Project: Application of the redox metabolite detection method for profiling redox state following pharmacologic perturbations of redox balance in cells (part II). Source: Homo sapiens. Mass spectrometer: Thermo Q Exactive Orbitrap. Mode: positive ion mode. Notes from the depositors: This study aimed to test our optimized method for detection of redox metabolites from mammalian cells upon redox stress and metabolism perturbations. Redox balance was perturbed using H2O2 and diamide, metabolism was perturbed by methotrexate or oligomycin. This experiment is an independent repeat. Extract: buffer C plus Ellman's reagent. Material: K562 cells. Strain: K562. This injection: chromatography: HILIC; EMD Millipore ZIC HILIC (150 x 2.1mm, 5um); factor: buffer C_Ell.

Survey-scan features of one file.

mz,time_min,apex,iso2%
384.966,12.73,2.1e5,-
236.998,12.73,1.8e5,-
262.906,12.73,1.5e5,-
436.941,12.73,1.0e5,-
259.938,12.73,8.4e4,-
360.973,12.73,7.4e4,-
529.986,12.73,6.6e4,-
455.883,12.73,6.4e4,-
174.128,12.73,5.7e4,-
336.945,12.73,5.2e4,-
440.267,12.73,5.2e4,-
225.196,12.73,5.0e4,-
144.102,12.77,5.7e5,-
142.948,12.77,5.0e5,-
320.000,12.77,3.5e5,-
442.958,12.77,2.2e5,-
278.974,12.77,2.1e5,-
477.968,12.77,1.8e5,-
376.951,12.77,1.7e5,-
499.950,12.77,1.5e5,-
176.961,12.77,1.0e5,-
296.985,12.77,1.0e5,-
454.952,12.77,6.7e4,-
322.033,12.77,6.4e4,-
638.972,12.77,6.4e4,-
382.956,12.77,5.3e4,-
198.943,12.77,5.3e4,-
464.940,12.80,2.1e5,-
304.023,12.80,1.2e5,-
458.922,12.80,9.2e4,-
483.973,12.80,7.9e4,-
406.145,12.80,7.4e4,-
220.925,12.80,7.0e4,-
203.052,12.80,6.6e4,-
145.049,12.80,6.5e4,-
578.882,12.80,5.8e4,-
160.076,12.84,6.0e5,-
933.608,12.84,2.5e5,-
363.923,12.84,1.5e5,-
183.110,12.84,1.1e5,-
398.933,12.84,9.2e4,-
988.999,12.84,8.8e4,-
316.187,12.84,8.7e4,-
345.049,12.84,8.1e4,-
284.991,12.84,7.9e4,-
353.935,12.84,5.9e4,-
357.906,12.84,5.4e4,-
234.077,12.88,8.6e5,5
130.086,12.88,4.3e5,-
933.775,12.88,2.1e5,-
884.524,12.88,1.5e5,-
988.937,12.88,1.3e5,-
933.554,12.88,1.2e5,-
177.102,12.88,1.2e5,-
988.585,12.91,3.8e5,-
988.703,12.91,2.8e5,-
988.643,12.91,2.8e5,-
933.943,12.91,2.7e5,-
988.762,12.91,2.5e5,-
243.157,12.91,2.0e5,-
988.467,12.91,2.0e5,-
175.144,12.91,1.6e5,-
392.129,12.91,8.0e4,-
232.042,12.91,7.2e4,-
161.079,12.91,6.8e4,-
166.107,12.91,5.8e4,-
383.217,12.91,5.1e4,-
372.215,12.91,5.0e4,-
988.408,12.95,1.7e5,-
988.879,12.95,1.6e5,-
988.526,12.95,1.6e5,-
261.120,12.95,8.9e4,-
933.719,12.98,2.8e5,-
988.821,12.98,2.8e5,-
319.160,12.98,7.6e4,-
318.966,12.98,5.4e4,-
598.067,13.02,1.0e6,6
603.023,13.02,8.0e5,-
625.004,13.02,3.7e5,-
422.035,13.02,3.7e5,-
581.041,13.02,2.5e5,-
744.961,13.02,6.4e4,-
193.143,13.02,5.8e4,-
933.887,13.06,2.0e5,-
779.426,13.06,9.2e4,-
646.985,13.06,6.1e4,-
932.825,13.06,5.7e4,-
220.133,13.06,5.6e4,-
523.997,13.09,1.0e6,-
545.980,13.09,1.6e5,-
934.055,13.09,1.2e5,-
563.977,13.09,1.2e5,-
561.944,13.09,1.0e5,-
285.200,13.09,6.9e4,-
308.090,13.09,6.1e4,-
278.202,13.09,5.8e4,-
169.133,13.09,5.4e4,-
139.018,13.09,5.3e4,-
137.065,13.13,8.3e4,-
203.150,13.13,7.3e4,-
358.233,13.13,5.4e4,-
238.180,13.13,5.0e4,-
545.965,13.17,8.5e4,-
567.961,13.17,6.3e4,-
643.943,13.17,6.0e4,-
477.062,13.20,7.6e5,-
499.044,13.20,2.7e5,-
325.160,13.24,2.2e5,-
487.213,13.24,1.3e5,-
143.039,13.24,8.9e4,-
952.960,13.24,7.5e4,-
621.066,13.27,7.7e4,-
152.056,13.27,6.3e4,-
128.953,13.31,1.4e5,-
137.076,13.31,1.4e5,-
218.984,13.31,7.9e4,-
828.589,13.31,7.1e4,-
217.950,13.31,6.5e4,-
177.958,13.31,5.8e4,-
223.063,13.31,5.6e4,-
220.925,13.31,5.3e4,-
164.930,13.35,1.9e5,-
137.067,13.35,1.8e5,-
203.006,13.35,6.7e4,-
162.929,13.35,5.1e4,-
659.978,13.38,3.5e5,-
714.391,13.38,2.7e5,-
779.790,13.38,2.4e5,-
715.144,13.38,2.0e5,-
138.068,13.38,1.9e5,-
659.516,13.38,9.9e4,-
952.741,13.38,6.0e4,-
212.105,13.38,5.9e4,-
448.363,13.38,5.2e4,-
659.593,13.42,1.8e5,-
612.694,13.42,1.6e5,-
612.836,13.42,1.6e5,-
255.097,13.42,1.1e5,-
952.853,13.42,7.0e4,-
670.101,13.42,6.7e4,-
177.113,13.42,5.8e4,-
355.154,13.46,9.8e5,-
659.747,13.46,5.0e5,-
612.765,13.46,2.3e5,-
660.055,13.46,1.8e5,-
189.134,13.46,1.8e5,-
714.725,13.49,1.1e6,-
779.426,13.49,3.0e5,-
779.881,13.49,2.0e5,-
311.035,13.49,1.7e5,-
612.908,13.49,1.3e5,-
387.030,13.49,1.1e5,-
359.163,13.49,9.9e4,-
305.018,13.49,7.0e4,-
857.064,13.49,5.4e4,-
238.180,13.49,5.3e4,-
779.699,13.53,3.4e5,-
289.053,13.53,3.2e5,-
659.824,13.53,2.9e5,-
779.335,13.53,2.6e5,-
715.058,13.53,2.6e5,-
356.157,13.53,1.5e5,-
231.069,13.53,1.1e5,-
439.087,13.53,7.3e4,-
147.065,13.53,7.2e4,-
413.164,13.53,6.6e4,-
112.076,13.53,6.1e4,-
209.074,13.53,6.0e4,-
155.127,13.57,1.0e6,-
84.081,13.57,9.0e5,-
714.642,13.57,9.0e5,-
191.076,13.57,8.7e5,-
129.102,13.57,8.3e5,-
714.558,13.57,7.0e5,-
714.474,13.57,6.4e5,-
779.609,13.57,5.1e5,-
714.975,13.57,4.2e5,-
659.900,13.57,3.4e5,-
148.110,13.57,2.6e5,-
226.086,13.57,2.4e5,-
293.217,13.57,2.1e5,-
612.621,13.57,2.1e5,-
857.568,13.57,1.8e5,-
828.088,13.57,1.7e5,-
399.144,13.57,1.6e5,-
857.668,13.57,1.5e5,-
331.165,13.57,1.3e5,-
225.052,13.57,1.1e5,-
988.587,13.57,1.0e5,-
409.011,13.57,1.0e5,-
210.108,13.57,1.0e5,-
212.105,13.57,9.4e4,-
429.142,13.57,9.3e4,-
283.036,13.57,8.1e4,-
250.050,13.57,7.9e4,-
353.146,13.57,7.2e4,-
265.179,13.57,6.8e4,-
185.059,13.57,5.4e4,-
290.268,13.57,5.2e4,-
218.186,13.60,5.4e5,-
137.103,13.60,4.6e5,-
779.517,13.60,3.9e5,-
857.368,13.60,2.7e5,-
147.107,13.60,2.0e5,-
827.921,13.60,1.8e5,-
571.914,13.60,1.0e5,-
512.146,13.60,8.9e4,-
212.085,13.60,8.7e4,-
506.129,13.60,8.5e4,-
127.061,13.60,7.1e4,-
125.090,13.60,7.0e4,-
366.214,13.60,6.1e4,-
266.078,13.60,6.0e4,-
490.164,13.60,5.0e4,-
304.065,13.64,6.4e5,-
468.181,13.64,5.5e5,-
612.551,13.64,1.9e5,-
147.106,13.64,1.7e5,-
286.055,13.64,1.5e5,-
857.267,13.64,1.1e5,-
258.060,13.64,9.7e4,-
130.142,13.64,9.0e4,-
194.044,13.64,8.5e4,-
400.243,13.64,6.7e4,-
431.383,13.64,5.0e4,-
367.134,13.67,4.7e5,-
366.040,13.67,4.0e5,-
665.127,13.67,2.1e5,-
464.017,13.67,1.7e5,-
276.071,13.67,1.5e5,-
360.032,13.67,1.4e5,-
687.108,13.67,1.0e5,-
555.145,13.67,8.7e4,-
305.018,13.67,7.2e4,-
130.050,13.71,5.3e5,-
659.670,13.71,4.6e5,-
388.022,13.71,1.2e5,-
212.106,13.71,8.0e4,-
150.112,13.71,6.8e4,-
174.124,13.71,6.3e4,-
257.152,13.71,6.1e4,-
265.111,13.71,6.0e4,-
215.016,13.71,5.6e4,-
233.124,13.75,1.2e5,-
612.765,13.75,1.1e5,-
266.966,13.75,1.1e5,-
128.070,13.75,9.5e4,-
621.066,13.75,9.4e4,-
779.243,13.75,8.7e4,-
710.505,13.75,7.4e4,-
163.075,13.75,6.7e4,-
146.171,13.75,6.3e4,-
172.169,13.75,5.6e4,-
401.049,13.75,5.3e4,-
314.963,13.78,6.8e4,-
372.065,13.78,5.0e4,-
164.930,13.82,2.0e5,-
128.953,13.82,1.7e5,-
262.906,13.82,1.2e5,-
195.101,13.82,9.9e4,-
218.984,13.82,8.3e4,-
139.018,13.82,6.7e4,-
217.950,13.82,6.1e4,-
186.912,13.82,5.9e4,-
282.221,13.82,5.8e4,-
198.905,13.82,5.3e4,-
177.957,13.86,7.1e4,-
400.243,13.86,6.9e4,-
857.468,13.89,1.2e5,-
448.362,13.89,6.5e4,-
113.107,13.89,6.1e4,-
317.059,13.93,2.7e5,-
952.518,13.93,9.9e4,-
339.041,13.93,9.5e4,-
251.185,13.93,6.3e4,-
491.171,13.97,2.4e5,-
279.101,13.97,1.7e5,-
136.021,13.97,1.2e5,-
399.346,13.97,6.4e4,-
98.984,13.97,5.6e4,-
393.193,14.00,5.6e5,-
238.114,14.00,2.4e5,-
583.269,14.00,1.1e5,-
175.099,14.00,1.0e5,-
73.063,14.00,9.8e4,-
169.133,14.00,8.6e4,-
145.049,14.00,6.7e4,-
175.180,14.04,6.2e5,-
177.125,14.04,2.7e5,-
709.645,14.04,2.6e5,-
174.804,14.04,2.1e5,-
74.023,14.04,1.4e5,-
231.076,14.04,1.1e5,-
102.055,14.04,1.1e5,-
485.153,14.04,1.1e5,-
87.079,14.04,9.9e4,-
536.007,14.04,8.9e4,-
172.152,14.04,7.6e4,-
372.216,14.07,5.7e5,-
177.119,14.07,3.2e5,-
387.176,14.07,3.0e5,-
643.299,14.07,2.9e5,-
371.200,14.07,2.0e5,-
462.146,14.07,1.7e5,-
328.011,14.07,1.1e5,-
175.129,14.11,8.7e5,-
277.198,14.11,6.2e5,-
871.562,14.11,2.8e5,-
114.102,14.11,2.7e5,-
546.326,14.11,2.1e5,-
735.399,14.11,2.0e5,-
112.087,14.11,1.8e5,-
237.196,14.11,1.2e5,-
115.086,14.11,9.4e4,-
719.434,14.15,9.7e5,-
219.108,14.15,9.3e5,-
175.107,14.15,5.2e5,-
621.317,14.15,5.1e5,-
893.544,14.15,3.4e5,-
779.608,14.15,3.3e5,-
795.427,14.15,2.1e5,-
72.081,14.15,1.8e5,-
73.063,14.15,1.7e5,-
74.024,14.15,1.6e5,-
252.997,14.15,1.6e5,-
433.330,14.15,1.6e5,-
721.410,14.15,1.3e5,-
180.074,14.15,1.2e5,-
508.002,14.15,1.1e5,-
391.283,14.15,7.3e4,-
175.180,14.18,6.8e5,-
292.197,14.18,4.4e5,-
175.097,14.18,2.8e5,-
175.436,14.18,1.8e5,-
174.804,14.18,1.7e5,-
125.071,14.18,1.5e5,-
175.083,14.18,1.4e5,-
545.324,14.22,1.0e6,-
157.108,14.22,5.5e5,-
561.288,14.22,3.1e5,-
828.087,14.22,2.5e5,-
741.415,14.22,2.4e5,-
621.567,14.22,2.3e5,-
235.098,14.22,2.1e5,-
187.126,14.22,1.4e5,-
583.269,14.22,1.0e5,-
175.058,14.25,6.8e5,-
112.112,14.25,4.9e5,-
567.306,14.25,4.0e5,-
179.090,14.25,3.0e5,-
817.408,14.25,2.3e5,-
621.693,14.25,2.3e5,-
175.141,14.25,2.1e5,-
203.223,14.25,2.1e5,-
213.065,14.25,1.5e5,-
373.188,14.25,1.5e5,-
359.238,14.25,1.4e5,-
136.021,14.25,1.3e5,-
547.299,14.25,1.2e5,-
117.074,14.25,1.1e5,-
178.126,14.25,1.0e5,-
198.097,14.25,1.0e5,-
84.044,14.25,9.8e4,-
73.063,14.25,9.7e4,-
114.055,14.25,8.5e4,-
100.112,14.25,6.2e4,-
74.060,14.25,5.5e4,-
175.130,14.29,7.5e5,-
175.182,14.29,4.1e5,-
368.195,14.29,2.0e5,-
665.281,14.29,1.8e5,-
409.158,14.29,1.4e5,-
839.390,14.29,1.0e5,-
421.334,14.29,6.7e4,-
469.189,14.33,2.2e5,-
194.117,14.33,1.6e5,-
228.195,14.33,1.3e5,-
400.243,14.33,7.1e4,-
287.221,14.33,5.4e4,-
254.092,14.36,2.7e5,-
213.074,14.36,1.4e5,-
147.162,14.36,1.2e5,-
484.975,14.36,8.1e4,-
589.287,14.36,7.8e4,-
86.060,14.36,7.5e4,-
779.789,14.36,7.3e4,-
295.077,14.40,2.3e5,-
198.104,14.40,2.0e5,-
710.362,14.40,1.7e5,-
415.176,14.40,1.4e5,-
513.153,14.40,1.2e5,-
235.047,14.40,1.0e5,-
428.035,14.40,6.7e4,-
82.014,14.40,6.1e4,-
219.082,14.43,7.7e5,-
317.059,14.43,3.0e5,-
491.171,14.43,2.0e5,-
659.900,14.43,1.7e5,-
119.085,14.43,1.4e5,-
313.143,14.43,1.2e5,-
